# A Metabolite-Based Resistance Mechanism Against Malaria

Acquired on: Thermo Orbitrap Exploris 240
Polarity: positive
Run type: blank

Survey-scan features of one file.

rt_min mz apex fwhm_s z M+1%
2.52 222.0977 1.2e4 170 - -
2.52 343.3312 1.2e4 99 - -
2.52 392.3728 1.1e4 23 - -
2.52 382.2428 1.0e4 22 - -
2.52 247.2093 9.7e3 8 - -
2.52 96.0680 9.3e3 4 - -
2.53 142.1224 1.1e4 182 - -
2.53 199.1437 9.5e3 28 - -
2.53 314.2168 9.4e3 26 - -
2.56 332.3177 1.8e4 22 - -
2.56 233.0782 1.3e4 16 - -
2.56 244.2267 1.1e4 6 - -
2.56 498.3992 1.0e4 31 - -
2.56 184.1328 9.8e3 25 - -
2.56 410.3468 9.4e3 50 - -
2.58 137.0455 8.0e4 11 - -
2.58 246.2060 5.8e4 16 - -
2.58 102.0741 1.4e4 11 - -
2.58 760.2182 1.4e4 273 - -
2.58 112.0177 1.3e4 9 - -
2.58 119.1194 1.0e4 5 - -
2.58 206.9135 1.0e4 49 - -
2.58 109.1009 1.0e4 37 - -
2.58 230.2474 9.4e3 5 - -
2.59 118.1251 1.6e4 12 - -
2.59 502.8489 1.4e4 8 - -
2.59 268.1750 1.1e4 25 - -
2.59 312.2527 9.9e3 10 - -
2.59 284.1868 9.7e3 28 - -
2.61 137.0707 1.9e4 12 - -
2.61 342.2475 1.1e4 14 - -
2.61 76.0755 9.4e3 11 - -
2.61 273.2532 9.3e3 10 - -
2.63 282.2786 2.8e4 229 - -
2.63 284.3306 1.0e4 135 - -
2.64 163.1326 1.5e4 42 - -
2.64 161.1329 1.5e4 18 - -
2.64 192.9758 1.3e4 30 - -
2.66 113.0707 5.6e4 6 - -
2.66 231.0835 5.6e4 12 - -
2.66 146.1173 1.0e4 20 - -
2.66 297.2418 9.7e3 35 - -
2.67 102.0547 1.5e4 70 - -
2.67 159.1570 1.4e4 20 - -
2.67 354.3109 9.5e3 23 - -
2.70 162.1293 6.1e4 15 - -
2.70 209.1015 4.4e4 11 - -
2.70 254.1594 3.3e4 13 - -
2.70 316.2113 1.1e4 60 - -
2.70 568.3863 1.1e4 10 - -
2.70 281.1954 1.1e4 142 - -
2.70 412.2897 9.6e3 16 - -
2.72 234.1504 3.6e4 9 - -
2.72 179.0924 3.0e4 19 - -
2.72 218.1555 1.9e4 7 - -
2.72 381.3398 1.7e4 301 - -
2.72 337.3135 1.6e4 272 - -
2.72 253.1278 1.0e4 9 - -
2.73 332.3435 1.9e4 81 - -
2.73 197.1029 1.4e4 17 - -
2.73 159.1172 1.4e4 11 - -
2.73 385.2983 1.1e4 138 - -
2.73 237.2320 9.8e3 8 - -
2.75 160.1136 7.2e4 10 - -
2.75 183.0986 9.5e3 28 - -
2.76 131.0812 1.1e5 7 - -
2.76 87.0914 1.0e5 6 - -
2.76 126.1023 4.8e4 7 - -
2.76 86.0791 4.7e4 7 - -
2.76 153.1131 3.0e4 8 - -
2.76 363.3098 1.7e4 246 - -
2.76 284.2943 1.4e4 230 - -
2.76 320.2061 1.0e4 12 - -
2.76 268.2266 9.6e3 10 - -
2.76 269.2107 9.5e3 26 - -
2.78 128.0816 1.9e4 27 - -
2.78 332.3189 1.8e4 22 - -
2.78 344.2075 1.4e4 28 - -
2.78 832.2385 1.2e4 60 - -
2.81 452.3573 1.0e4 83 - -
2.83 225.1593 9.6e3 27 - -
2.83 255.1588 9.5e3 17 - -
2.84 394.3444 1.2e4 36 - -
2.84 364.2322 1.0e4 19 - -
2.84 183.1124 1.0e4 32 - -
2.84 284.9102 9.4e3 5 - -
2.84 312.2527 9.3e3 31 - -
2.86 297.2895 1.3e4 264 - -
2.86 223.2165 1.0e4 30 - -
2.86 399.2497 9.7e3 30 - -
2.87 464.3572 2.0e4 273 - -
2.87 585.4755 1.0e4 19 - -
2.89 300.1818 3.0e4 46 - -
2.89 265.1641 1.1e4 130 - -
2.89 477.3090 1.1e4 35 - -
2.89 601.4703 1.0e4 6 - -
2.89 426.2690 1.0e4 27 - -
2.89 255.2062 9.6e3 32 - -
2.90 722.5073 1.5e4 164 - -
2.90 686.1994 1.3e4 30 - -
2.90 177.9513 9.8e3 6 - -
2.90 175.0896 9.4e3 14 - -
2.90 179.1175 9.3e3 66 - -
2.92 185.1280 9.8e3 22 - -
2.95 195.1852 1.3e4 255 - -
2.95 204.1849 1.3e4 14 - -
2.97 524.8617 1.1e4 73 - -
2.98 197.1029 1.4e4 9 - -
2.98 356.2637 1.2e4 104 - -
2.98 170.0921 1.0e4 13 - -
2.98 314.2168 9.8e3 51 - -
3.00 202.1731 1.7e4 14 - -
3.00 183.0778 1.0e4 12 - -
3.01 332.3179 1.9e4 23 - -
3.01 99.0744 1.5e4 9 - -
3.01 125.0900 1.0e4 8 - -
3.01 304.3103 1.0e4 19 - -
3.03 246.1867 1.1e5 19 1 13
3.03 81.0445 7.6e4 4 - -
3.03 156.0764 3.5e4 7 - -
3.03 245.1902 3.0e4 18 - -
3.03 86.0728 1.3e4 9 - -
3.03 482.3677 1.0e4 12 - -
3.03 410.3468 9.4e3 45 - -
3.03 109.1009 9.3e3 6 - -
3.04 120.0554 1.2e4 21 - -
3.04 85.0742 1.1e4 6 - -
3.04 203.1768 1.1e4 18 - -
3.06 213.1593 1.1e4 56 - -
3.06 500.3784 9.8e3 20 - -
3.07 202.1737 1.9e4 10 - -
3.07 79.0210 1.0e4 88 - -
3.09 203.1856 1.1e4 12 - -
3.09 702.5347 1.1e4 33 - -
3.09 225.1957 9.6e3 22 - -
3.10 210.1121 1.4e4 15 - -
3.10 272.1851 1.2e4 12 - -
3.10 85.0839 1.1e4 129 - -
3.10 394.3441 1.1e4 20 - -
3.12 183.1488 1.1e4 100 - -
3.14 340.2322 1.0e4 34 - -
3.15 314.2684 1.0e4 13 - -
3.17 126.1023 8.9e4 4 - -
3.17 86.0791 7.0e4 4 - -
3.17 153.1131 4.5e4 6 - -
3.17 112.0866 4.5e4 6 - -
3.17 85.0775 1.1e4 5 - -
3.17 199.1437 9.6e3 23 - -
3.17 688.5190 9.6e3 81 - -
3.18 163.0975 3.6e4 7 - -
3.18 480.3341 1.8e4 81 - -
3.20 210.1114 1.1e4 14 - -
3.20 284.1868 1.1e4 42 - -
3.20 144.0765 1.1e4 20 - -
3.20 258.1695 9.6e3 12 - -
3.20 207.1587 9.6e3 36 - -
3.20 502.8489 9.6e3 7 - -
3.21 333.2994 1.3e4 259 - -
3.23 73.0759 9.8e4 18 - -
3.23 398.2741 9.5e3 12 - -
3.24 102.0547 1.1e4 20 - -
3.24 365.3448 1.0e4 96 - -
3.26 282.2211 1.9e4 288 - -
3.26 201.1594 9.8e3 6 - -
3.26 187.1073 9.4e3 39 - -
3.27 360.2374 1.1e4 18 - -
3.27 229.2715 9.9e3 55 - -
3.27 396.3580 9.3e3 12 - -
3.27 161.9692 9.3e3 11 - -
3.30 342.2474 1.2e4 7 - -
3.30 218.1383 9.7e3 11 - -
3.35 210.1121 1.1e4 9 - -
3.37 686.1994 9.7e3 26 - -
3.38 99.0550 6.1e4 8 - -
3.38 179.0924 2.9e4 7 - -
3.38 163.0975 2.7e4 8 - -
3.38 96.0679 1.6e4 8 - -
3.38 166.0971 1.2e4 58 - -
3.38 112.0503 9.5e3 15 - -
3.40 86.0791 1.0e5 7 - -
3.40 126.1023 1.0e5 6 - -
3.40 103.0863 9.0e4 7 - -
3.40 140.0815 8.4e4 7 - -
3.40 113.0707 8.3e4 11 - -
3.40 112.0866 6.5e4 4 - -
3.40 87.0550 5.9e4 7 - -
3.40 153.1131 4.2e4 7 - -
3.40 86.0836 3.9e4 4 - -
3.40 156.0764 3.7e4 7 - -
3.40 119.0812 2.8e4 7 - -
3.40 68.0493 2.6e4 19 - -
3.40 71.0602 2.1e4 12 - -
3.40 86.0728 1.9e4 4 - -
3.40 117.0656 1.5e4 32 - -
3.40 141.0656 1.3e4 8 - -
3.40 143.0812 9.6e3 10 - -
3.40 225.1593 9.4e3 10 - -
3.40 168.0764 9.4e3 7 - -
3.41 260.1259 1.3e4 46 - -
3.41 364.2324 9.4e3 47 - -
3.43 327.2009 9.5e3 11 - -
3.43 157.1696 9.5e3 8 - -
3.44 270.1543 1.0e4 38 - -
3.49 214.1434 1.2e4 107 - -
3.49 187.0573 1.1e4 18 - -
3.51 322.2581 1.2e4 79 - -
3.52 285.9082 1.2e4 175 - -
3.52 127.1227 9.6e3 39 - -
3.55 272.1852 9.8e3 15 - -
3.55 152.1067 9.4e3 20 - -
3.57 146.1173 2.6e4 20 - -
3.57 223.2165 1.0e4 22 - -
3.58 77.0425 1.2e4 71 - -
3.58 256.2267 1.1e4 122 - -
3.58 176.9519 1.0e4 8 - -
3.58 268.1036 9.4e3 18 - -
3.60 173.1362 2.0e4 278 - -
3.60 68.0493 1.5e4 16 - -
3.60 76.0755 9.5e3 21 - -
3.62 332.3176 1.9e4 46 - -
3.63 277.2005 1.9e4 316 - -
3.63 296.1698 1.1e4 111 - -
3.63 185.1281 1.1e4 36 - -
3.63 161.9693 9.6e3 20 - -
3.65 126.1023 8.2e4 4 - -
3.65 112.0867 4.3e4 4 - -
3.65 130.0972 2.2e4 19 - -
3.65 102.0740 9.8e3 13 - -
3.65 209.2008 9.7e3 47 - -
3.65 112.0503 9.3e3 28 - -
3.66 394.3424 1.6e4 49 - -
3.66 210.1117 9.5e3 18 - -
3.72 332.3195 1.8e4 46 - -
3.72 233.9128 1.0e4 30 - -
3.74 105.1101 1.2e4 16 - -
3.76 144.0765 9.4e3 23 - -
3.76 392.3728 9.4e3 23 - -
3.77 211.1437 1.0e4 80 - -
3.82 81.0445 5.4e4 7 - -
3.82 112.0177 1.1e4 44 - -
3.83 126.1023 7.0e4 6 - -
3.83 103.0863 5.6e4 6 - -
3.83 86.0791 5.6e4 6 - -
3.83 153.1132 3.2e4 10 - -
3.83 112.0867 2.9e4 7 - -
3.83 177.1131 1.1e4 48 - -
3.85 360.2009 2.2e4 23 - -
3.85 541.4493 1.2e4 190 - -
3.85 248.1429 1.2e4 90 - -
3.85 351.3291 1.1e4 107 - -
3.86 332.3178 1.9e4 32 - -
3.88 180.1379 9.3e3 25 - -
3.89 221.1694 2.6e4 23 - -
3.91 81.0445 8.5e4 3 - -
3.91 87.0914 8.0e4 4 - -
3.91 113.0707 6.4e4 4 - -
3.91 126.1023 3.8e4 4 - -
3.91 71.0602 2.6e4 23 - -
3.93 131.0812 1.1e5 3 - -
3.94 412.2898 9.8e3 12 - -
3.97 186.1121 1.1e4 129 - -
3.97 283.2739 9.6e3 9 - -
3.99 243.1824 8.1e4 25 2 30
3.99 197.1029 1.0e4 14 - -
3.99 213.1593 9.7e3 35 - -
4.00 84.0554 1.3e4 17 - -
4.05 81.0445 9.6e4 11 - -
4.05 126.1023 9.0e4 7 - -
4.05 86.0791 8.9e4 7 - -
4.05 153.1131 3.6e4 7 - -
4.05 68.0493 1.8e4 8 - -
4.05 99.0743 1.3e4 7 - -
4.05 96.0553 1.2e4 25 - -
4.05 176.1052 1.0e4 9 - -
4.05 166.0971 9.3e3 16 - -
4.07 163.0975 2.2e4 8 - -
4.07 206.0664 1.6e4 313 - -
4.07 329.0045 1.2e4 235 - -
4.07 398.2741 9.3e3 15 - -
4.08 287.1461 1.5e4 104 - -
4.08 230.1746 1.3e4 165 - -
4.08 314.2168 1.1e4 48 - -
4.08 260.1258 1.1e4 60 - -
4.08 426.2690 9.7e3 43 - -
4.08 284.1780 9.3e3 14 - -
4.10 332.3435 1.7e4 73 - -
4.10 288.1570 1.6e4 204 - -
4.10 96.0679 1.5e4 8 - -
4.10 440.3572 1.1e4 10 - -
4.10 410.3468 1.1e4 67 - -
4.10 187.9839 1.1e4 7 - -
4.10 102.0740 9.7e3 21 - -
4.11 160.1329 1.2e4 25 - -
4.11 615.4859 1.2e4 161 - -
4.11 96.9215 1.1e4 86 - -
4.11 502.8490 1.0e4 17 - -
4.13 179.0924 2.5e4 12 - -
4.14 394.3441 9.9e3 7 - -
4.14 136.1118 9.5e3 27 - -
4.16 183.1007 9.5e3 13 - -
4.17 102.0547 1.4e4 145 - -
4.17 263.0811 1.2e4 198 - -
4.17 101.0594 9.7e3 58 - -
4.19 500.3784 9.6e3 72 - -
4.21 127.0724 2.3e4 23 - -
4.21 228.1590 9.8e3 8 - -
4.22 107.9665 2.6e4 11 - -
4.22 176.9521 1.0e4 42 - -
4.24 201.9753 3.7e4 13 - -
4.24 123.9405 1.8e4 10 - -
4.25 332.3192 1.7e4 30 - -
4.25 546.3731 1.5e4 80 - -
4.25 274.1644 9.9e3 20 - -
4.25 340.2323 9.7e3 37 - -
4.27 202.9732 3.3e4 10 - -
4.27 203.9707 1.6e4 16 - -
4.27 126.0547 1.2e4 73 - -
4.27 686.1994 1.2e4 63 - -
4.27 440.3572 1.0e4 13 - -
4.27 77.0425 1.0e4 15 - -
4.27 139.9144 1.0e4 8 - -
4.27 453.3243 9.4e3 8 - -
4.28 287.1538 6.0e4 276 - -
4.28 327.2008 1.0e4 46 - -
4.28 112.0503 9.5e3 17 - -
4.31 128.1180 1.1e5 8 - -
4.31 87.0914 1.0e5 4 - -
4.31 126.1023 6.8e4 6 - -
4.31 394.3447 1.2e4 6 - -
4.31 209.2008 1.1e4 33 - -
4.31 225.1594 9.5e3 26 - -
4.33 210.1122 1.3e4 12 - -
4.34 229.2715 1.0e4 51 - -
4.36 111.5189 4.0e4 183 - -
4.38 332.3176 1.7e4 18 - -
4.39 81.0445 1.1e5 4 - -
4.39 113.0707 6.9e4 4 - -
4.39 126.1023 2.7e4 3 - -
4.39 210.1120 1.4e4 5 - -
4.39 284.9103 1.1e4 9 - -
4.41 394.3434 1.4e4 73 - -
4.41 171.1206 1.0e4 40 - -
4.42 190.9569 1.5e4 123 - -
4.47 425.2867 9.7e3 18 - -
4.48 137.0455 1.1e4 55 - -
4.48 109.1009 1.0e4 76 - -
4.50 332.3172 1.6e4 14 - -
4.50 112.0177 1.0e4 13 - -
4.50 201.1594 9.8e3 42 - -
4.50 477.3090 9.6e3 61 - -
4.51 179.1175 2.8e4 44 - -
4.51 103.1308 9.5e3 14 - -
4.53 275.0481 3.0e4 11 - -
4.53 134.0980 1.2e4 16 - -
4.53 185.1281 1.1e4 57 - -
4.55 237.1693 1.6e4 331 - -
4.55 91.0056 9.8e3 13 - -
4.56 286.2372 1.0e4 11 - -
4.56 242.1748 9.8e3 7 - -
4.58 327.0075 1.2e4 22 - -
4.58 299.1822 1.0e4 18 - -
4.58 502.8486 1.0e4 13 - -
4.61 210.1121 1.8e4 8 - -
4.62 126.1023 6.7e4 4 - -
4.62 130.0972 1.5e4 22 - -
4.62 117.0656 1.1e4 78 - -
4.62 223.2164 9.8e3 9 - -
4.62 396.3313 9.3e3 4 - -
4.64 485.3578 2.6e4 19 - -
4.64 318.1905 1.2e4 106 - -
4.64 177.1129 1.2e4 27 - -
4.64 498.3993 1.1e4 23 - -
4.64 230.2474 9.8e3 104 - -
4.65 500.3784 9.6e3 33 - -
4.67 172.1108 2.2e4 6 - -
4.67 163.0975 1.5e4 6 - -
4.67 186.1121 1.2e4 16 - -
4.67 438.3417 9.7e3 33 - -
4.68 119.0813 2.4e4 19 - -
4.68 332.3178 1.8e4 48 - -
4.68 166.0972 1.4e4 7 - -
4.68 197.1029 1.1e4 18 - -
4.68 143.0812 1.0e4 17 - -
4.70 275.1097 1.3e4 42 - -
4.71 188.9573 1.3e4 199 - -
4.71 146.1173 1.2e4 25 - -
4.71 196.1328 1.2e4 57 - -
4.73 211.1437 1.4e4 114 - -
4.73 213.1593 1.0e4 27 - -
4.75 110.0710 1.0e5 5 - -
4.75 81.0445 9.6e4 4 - -
4.75 126.1022 6.6e4 13 - -
4.75 86.0792 6.5e4 5 - -
4.75 103.0863 5.8e4 4 - -
4.75 113.0707 5.2e4 5 - -
4.75 99.0550 4.5e4 5 - -
4.75 112.0867 4.0e4 11 - -
4.75 153.1132 3.7e4 14 - -
4.75 68.0493 2.1e4 14 - -
4.75 109.0750 2.0e4 17 - -
